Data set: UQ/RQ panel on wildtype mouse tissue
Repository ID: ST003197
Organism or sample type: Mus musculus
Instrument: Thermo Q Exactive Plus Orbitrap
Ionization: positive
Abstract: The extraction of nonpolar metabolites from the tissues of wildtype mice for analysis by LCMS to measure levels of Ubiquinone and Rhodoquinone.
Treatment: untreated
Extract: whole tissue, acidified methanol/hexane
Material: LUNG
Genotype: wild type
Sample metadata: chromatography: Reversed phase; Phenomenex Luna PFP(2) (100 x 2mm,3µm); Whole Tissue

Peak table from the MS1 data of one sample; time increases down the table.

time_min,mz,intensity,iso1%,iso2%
8.97,770.623,2.9e4,-,-
8.97,675.501,2.8e4,-,-
8.97,811.572,2.7e4,-,-
8.97,959.716,2.6e4,-,-
8.97,797.545,2.6e4,-,-
8.97,971.745,2.5e4,-,-
8.97,821.590,2.3e4,-,-
8.97,957.720,2.2e4,-,-
8.97,671.470,2.2e4,-,-
8.97,688.521,2.1e4,-,-
8.97,757.448,5.0e4,-,-
8.97,945.729,4.4e4,71,-
8.97,787.590,4.1e4,-,-
8.97,866.700,4.1e4,-,-
8.97,861.634,4.1e4,-,-
8.97,929.701,4.1e4,55,-
8.97,953.711,4.1e4,-,-
8.97,731.541,4.0e4,-,-
8.97,647.473,3.9e4,-,-
8.97,924.748,3.9e4,-,-
8.97,932.684,3.9e4,-,-
8.97,837.579,3.8e4,-,-
8.97,802.604,3.5e4,-,-
8.97,923.632,3.5e4,-,-
8.97,679.458,3.5e4,-,-
8.97,785.584,3.3e4,70,-
8.97,635.410,3.3e4,-,-
8.97,743.433,3.3e4,-,-
8.97,820.602,3.3e4,-,-
8.97,829.625,3.1e4,-,-
8.97,707.475,3.1e4,-,-
8.97,961.717,2.8e4,-,-
8.97,637.393,2.8e4,-,-
8.97,815.639,2.7e4,-,-
8.97,963.728,2.4e4,-,-
8.97,830.640,2.3e4,-,-
8.97,723.479,2.3e4,-,-
8.97,633.451,2.1e4,-,-
8.97,801.465,2.1e4,-,-
8.97,703.509,2.1e4,-,-
8.97,623.378,2.0e4,45,-
8.97,949.665,3.8e4,73,-
8.97,864.622,3.8e4,-,-
8.97,840.681,3.6e4,-,-
8.97,847.632,2.8e4,-,-
8.97,751.501,2.6e4,-,-
8.97,644.505,2.5e4,-,-
8.97,851.580,2.4e4,-,-
8.97,675.489,2.3e4,-,-
8.98,925.698,5.0e4,76,-
8.98,753.485,2.6e4,-,-
8.98,973.742,2.0e4,71,88
8.98,968.649,2.3e4,-,-
8.98,924.777,4.6e4,-,-
8.98,993.664,2.6e4,-,-
8.98,723.488,2.5e4,-,-
8.98,995.683,2.5e4,-,-
8.98,705.499,2.2e4,-,-
8.98,600.470,2.2e4,-,-
8.99,856.650,2.9e4,-,-
8.99,947.738,2.7e4,-,-
8.99,648.460,2.3e4,-,-
8.99,906.645,2.8e4,-,-
8.99,788.604,2.1e4,-,-
8.99,755.553,2.1e4,-,-
8.99,888.739,2.2e4,-,-
8.99,955.724,2.2e4,-,-
9.00,820.609,2.1e4,-,-
9.00,647.459,3.2e4,-,-
9.00,770.612,2.1e4,-,-
9.02,696.655,2.5e4,-,-
9.02,648.464,2.6e4,-,-
9.02,621.430,5.4e4,-,-
9.02,899.709,5.2e4,-,-
9.02,841.685,5.2e4,70,-
9.02,693.460,5.1e4,-,-
9.02,967.658,5.1e4,-,-
9.02,639.351,5.0e4,-,-
9.02,924.748,4.8e4,-,-
9.02,677.474,4.6e4,-,-
9.02,953.717,4.5e4,61,-
9.02,647.470,4.2e4,-,-
9.02,814.653,3.9e4,-,-
9.02,906.655,3.8e4,-,-
9.02,743.422,3.8e4,-,-
9.02,916.697,3.7e4,-,-
9.02,753.492,3.5e4,-,-
9.02,859.673,3.4e4,-,-
9.02,856.654,3.4e4,-,-
9.02,626.585,3.3e4,39,-
9.02,793.556,3.2e4,-,-
9.02,950.657,3.2e4,-,-
9.02,947.749,3.2e4,-,-
9.02,846.621,3.0e4,-,-
9.02,833.415,2.9e4,-,-
9.02,760.579,2.7e4,-,-
9.02,957.707,2.7e4,-,-
9.02,963.719,2.6e4,73,-
9.02,800.577,2.6e4,-,-
9.02,961.725,2.6e4,-,-
9.02,644.371,2.6e4,-,-
9.02,977.700,2.5e4,-,-
9.02,600.613,2.4e4,-,-
9.02,612.356,2.4e4,-,-
9.02,973.735,2.3e4,62,-
9.02,956.736,2.3e4,-,-
9.02,849.588,2.3e4,-,-
9.02,609.354,2.3e4,39,-
9.02,787.438,2.2e4,-,-
9.02,968.640,2.2e4,-,-
9.02,828.620,2.2e4,-,-
9.02,795.516,2.1e4,-,-
9.02,796.666,2.1e4,-,-
9.02,755.561,2.1e4,-,-
9.02,751.498,2.4e4,-,-
9.03,672.535,2.3e4,-,-
9.03,777.576,2.1e4,-,-
9.03,693.464,3.3e4,-,-
9.03,930.697,2.9e4,-,-
9.03,827.603,2.7e4,-,-
9.03,638.611,2.4e4,-,-
9.03,969.719,2.4e4,-,-
9.03,807.537,2.0e4,-,-
9.03,650.440,2.1e4,-,-
9.03,971.747,2.3e4,-,-
9.04,889.665,4.7e4,-,-
9.04,701.409,3.0e4,-,-
9.04,833.562,2.1e4,-,-
9.04,799.574,4.6e4,-,-
9.04,953.725,3.4e4,-,-
9.04,950.672,2.8e4,-,-
9.04,830.649,2.6e4,-,-
9.04,749.530,2.1e4,-,-
9.04,688.525,2.1e4,-,-
9.05,872.748,2.8e4,-,-
9.05,681.500,2.0e4,-,-
9.05,723.493,2.0e4,-,-
9.05,707.467,2.2e4,-,-
9.05,929.688,3.1e4,-,-
9.06,755.562,2.0e4,-,-
9.06,993.671,2.7e4,-,-
9.06,969.727,2.7e4,-,-
9.06,673.487,2.6e4,59,-
9.06,797.642,2.2e4,-,-
9.06,658.508,2.2e4,-,-
9.06,621.435,4.3e4,-,-
9.06,813.622,3.7e4,-,-
9.06,842.690,3.5e4,-,-
9.06,843.680,3.1e4,-,-
9.06,963.721,2.3e4,-,-
9.06,959.705,2.0e4,-,-
9.06,621.421,4.9e4,-,-
9.06,792.545,3.5e4,-,-
9.06,942.726,2.4e4,-,-
9.06,853.596,2.3e4,-,-
9.06,787.439,2.2e4,-,-
9.07,924.746,4.2e4,-,-
9.07,839.657,3.6e4,-,-
9.07,797.545,2.4e4,-,-
9.07,601.514,2.2e4,-,-
9.07,961.727,2.2e4,-,-
9.07,810.547,2.1e4,-,-
9.07,618.617,2.1e4,-,-
9.07,809.542,2.0e4,-,-
9.07,877.577,2.3e4,-,-
9.07,645.449,2.1e4,53,-
9.07,723.480,2.1e4,-,-
9.07,925.713,5.2e4,-,-
9.07,837.578,3.8e4,-,-
9.07,901.690,3.4e4,-,-
9.08,737.555,2.3e4,-,-
9.09,731.413,5.3e4,-,-
9.09,949.667,4.9e4,-,-
9.09,865.682,4.5e4,-,-
9.09,743.417,3.6e4,-,-
9.09,901.678,2.7e4,-,-
9.09,900.664,2.4e4,-,-
9.09,930.709,2.3e4,-,-
9.09,755.557,2.1e4,-,-
9.09,657.507,2.0e4,-,-
9.09,707.476,2.9e4,-,-
9.09,901.694,2.9e4,-,-
9.09,916.698,2.8e4,-,-
9.09,793.546,2.7e4,-,-
9.09,796.536,2.6e4,-,-
9.10,925.719,5.1e4,-,-
9.10,621.426,4.9e4,39,-
9.10,880.597,4.1e4,-,-
9.10,923.635,2.8e4,-,-
9.10,753.485,2.6e4,-,-
9.10,969.708,2.6e4,-,-
9.10,995.685,2.2e4,-,-
9.10,830.633,2.1e4,81,-
9.10,929.701,4.1e4,-,-
9.10,785.576,3.3e4,-,-
9.10,932.685,3.1e4,-,-
9.10,792.541,3.1e4,-,-
9.10,950.665,2.7e4,-,-
9.10,957.714,2.3e4,-,-
9.10,846.628,2.3e4,-,-
9.10,833.437,2.2e4,-,-
9.10,899.727,3.9e4,-,-
9.10,952.686,2.7e4,-,-
9.11,959.710,2.1e4,-,-
9.11,810.540,2.0e4,-,-
9.11,837.577,3.6e4,-,-
9.12,731.532,3.0e4,-,-
9.12,635.413,3.6e4,37,-
9.12,952.698,3.2e4,-,-
9.12,833.564,2.6e4,-,-
9.12,833.417,2.4e4,-,-
9.12,795.520,2.2e4,-,-
9.12,733.555,2.1e4,-,-
9.12,751.505,2.2e4,-,-
9.12,619.431,4.6e4,-,-
9.12,701.398,3.9e4,-,-
9.12,840.680,3.3e4,-,-
9.12,969.715,3.1e4,-,-
9.12,942.730,2.7e4,-,-
9.12,644.496,2.5e4,-,-
9.12,972.746,2.0e4,-,-
9.13,947.725,2.9e4,-,-
9.13,755.561,2.0e4,-,-
9.13,841.683,4.8e4,-,-
9.13,926.701,4.0e4,-,-
9.13,899.721,4.0e4,-,-
9.13,839.665,3.6e4,-,-
9.13,647.463,3.4e4,-,-
9.13,757.570,2.8e4,-,-
9.13,849.588,2.1e4,-,-
9.13,851.571,2.1e4,-,-
9.13,815.651,2.1e4,-,-
9.13,760.585,2.3e4,-,-
9.13,750.519,2.3e4,-,-
9.13,681.498,2.2e4,-,-
9.14,638.606,2.2e4,-,-
9.14,825.579,2.2e4,-,-
9.14,647.474,3.8e4,-,-
9.14,965.715,2.3e4,-,-
9.14,644.373,2.1e4,-,-
9.14,828.622,2.0e4,-,-
9.15,621.434,4.9e4,-,-
9.15,967.664,4.0e4,-,-
9.15,639.351,3.9e4,-,-
9.15,953.722,3.7e4,-,-
9.15,714.448,3.3e4,-,-
9.15,864.621,3.3e4,-,-
9.15,901.683,3.0e4,-,-
9.15,942.715,2.7e4,-,-
9.15,811.572,2.7e4,-,-
9.15,748.532,2.5e4,-,-
9.15,872.746,2.5e4,-,-
9.15,800.568,2.0e4,-,-
9.15,889.663,4.8e4,-,-
9.15,949.680,3.9e4,-,-
9.15,929.702,3.7e4,-,-
9.15,743.433,3.4e4,-,-
9.15,814.656,2.7e4,-,-
9.15,957.710,2.6e4,51,-
9.15,968.655,2.6e4,-,-
9.15,833.561,2.3e4,-,-
9.15,646.758,2.0e4,-,-
9.15,679.461,3.7e4,-,-
9.15,814.649,3.5e4,-,-
9.15,932.682,3.4e4,-,-
9.15,923.632,3.3e4,-,-
9.15,785.580,3.2e4,74,-
9.15,673.488,2.4e4,-,-
9.15,862.625,2.3e4,-,-
9.15,961.718,2.1e4,-,-
9.15,621.424,4.9e4,-,-
9.15,799.575,4.7e4,-,-
9.15,926.701,4.7e4,-,-
9.15,855.646,4.5e4,-,-
9.15,924.778,4.4e4,-,-
9.15,952.694,3.3e4,-,-
9.15,946.730,3.2e4,-,-
9.15,840.669,3.1e4,-,-
9.15,916.695,3.0e4,-,-
9.15,760.579,2.9e4,64,-
9.15,675.491,2.7e4,-,-
9.15,970.726,2.3e4,-,-
9.16,847.630,2.9e4,-,-
9.16,803.606,2.8e4,-,-
9.16,716.555,2.2e4,-,-
9.16,865.685,5.5e4,-,-
9.16,647.473,3.1e4,-,-
9.16,644.494,2.3e4,-,-
9.17,841.680,4.6e4,-,-
9.17,813.612,3.1e4,-,-
9.17,969.721,2.2e4,-,-
9.17,965.691,2.0e4,-,-
9.18,947.741,2.4e4,-,-
9.18,748.525,2.2e4,-,-
9.19,647.460,3.7e4,-,-
9.19,797.528,2.1e4,-,-
9.19,777.574,2.2e4,-,-
9.19,890.648,2.0e4,-,-
9.19,639.334,3.7e4,-,-
9.19,793.550,2.6e4,-,-
9.19,888.743,2.0e4,-,-
9.19,681.498,2.0e4,-,-
9.19,839.650,2.8e4,-,-
9.19,916.687,2.5e4,-,-
9.19,872.736,2.2e4,-,-
9.19,942.717,2.2e4,-,-
9.19,847.619,2.2e4,-,-
9.20,899.720,3.7e4,-,-
9.20,688.519,2.2e4,-,-
9.20,644.506,2.1e4,-,-
9.20,672.535,2.1e4,-,-
9.20,946.718,2.3e4,-,-
9.20,829.628,2.2e4,-,-
9.20,671.454,2.0e4,-,-
9.20,748.537,2.3e4,-,-
9.20,675.504,2.0e4,-,-
9.20,671.472,2.0e4,-,-
9.21,923.635,3.5e4,-,-
9.21,626.587,2.5e4,-,-
9.21,968.653,2.3e4,-,-
9.21,658.505,2.1e4,-,-
9.21,815.638,2.1e4,-,-
9.21,721.488,2.1e4,-,-
9.21,621.437,5.2e4,-,-
9.21,889.659,3.9e4,-,-
9.21,701.398,3.3e4,-,-
9.21,743.425,3.0e4,-,-
9.21,901.690,2.7e4,-,-
9.21,900.667,2.5e4,-,-
9.21,830.643,2.1e4,-,-
9.21,691.488,2.1e4,-,-
9.21,787.595,2.6e4,-,-
9.21,803.606,2.5e4,-,-
9.21,723.497,2.1e4,-,-
9.22,751.497,2.2e4,-,-
9.22,647.459,3.5e4,-,-
9.22,811.565,2.7e4,-,-
9.22,963.733,2.4e4,-,-
9.23,842.698,2.8e4,-,-
9.23,924.749,3.7e4,-,-
9.23,813.622,3.1e4,-,-
9.23,743.419,2.7e4,-,-
9.23,753.491,2.7e4,-,-
9.23,950.663,2.6e4,-,-
9.23,872.746,2.6e4,-,-
9.23,644.498,2.5e4,-,-
9.23,809.547,2.3e4,-,-
9.23,821.598,2.3e4,-,-
9.23,800.582,2.3e4,-,-
9.23,825.592,2.2e4,43,-
9.23,959.716,2.0e4,-,-
9.23,733.550,2.0e4,-,-
9.23,963.715,2.0e4,-,-
9.24,814.645,2.9e4,-,-
9.24,750.519,2.4e4,-,-
9.24,737.555,2.2e4,-,-
9.25,901.679,2.7e4,-,-
9.25,872.737,2.4e4,-,-
9.25,675.495,2.1e4,-,-
9.26,671.465,2.0e4,-,-
9.26,837.574,3.2e4,-,-
9.26,929.708,3.1e4,-,-
9.26,969.721,2.6e4,-,-
9.26,796.536,2.3e4,-,-
9.26,947.734,2.3e4,-,-
9.26,955.723,2.2e4,59,-
9.26,924.779,4.0e4,-,-
9.26,635.412,2.6e4,-,-
9.26,968.665,2.4e4,-,-
9.26,916.707,2.4e4,-,-
9.26,942.723,2.2e4,-,-
9.26,965.712,2.2e4,-,-
9.27,811.584,2.0e4,-,-
9.27,723.511,2.2e4,-,-
9.28,600.469,2.1e4,-,-
9.28,829.621,2.6e4,-,-
9.28,916.685,2.4e4,-,-
9.28,889.665,4.2e4,-,-
9.28,862.621,2.4e4,-,-
9.28,688.516,2.0e4,-,-
9.29,810.551,2.2e4,-,-
9.29,621.423,5.2e4,-,-
9.29,818.451,4.5e4,-,-
9.29,924.747,3.9e4,-,-
9.29,693.460,3.5e4,-,-
9.29,647.461,3.5e4,-,-
9.29,731.538,3.1e4,-,-
9.29,952.700,3.1e4,-,-
9.29,635.414,3.0e4,-,-
9.29,856.658,2.9e4,-,-
9.29,969.726,2.6e4,-,-
9.29,721.491,2.6e4,-,-
9.29,916.698,2.3e4,-,-
9.29,877.576,2.3e4,-,-
9.29,862.633,2.1e4,-,-
9.29,971.753,2.1e4,-,-
9.29,890.642,2.0e4,-,-
9.30,841.685,4.2e4,-,-
9.30,889.659,3.8e4,-,-
9.30,929.697,3.7e4,-,-
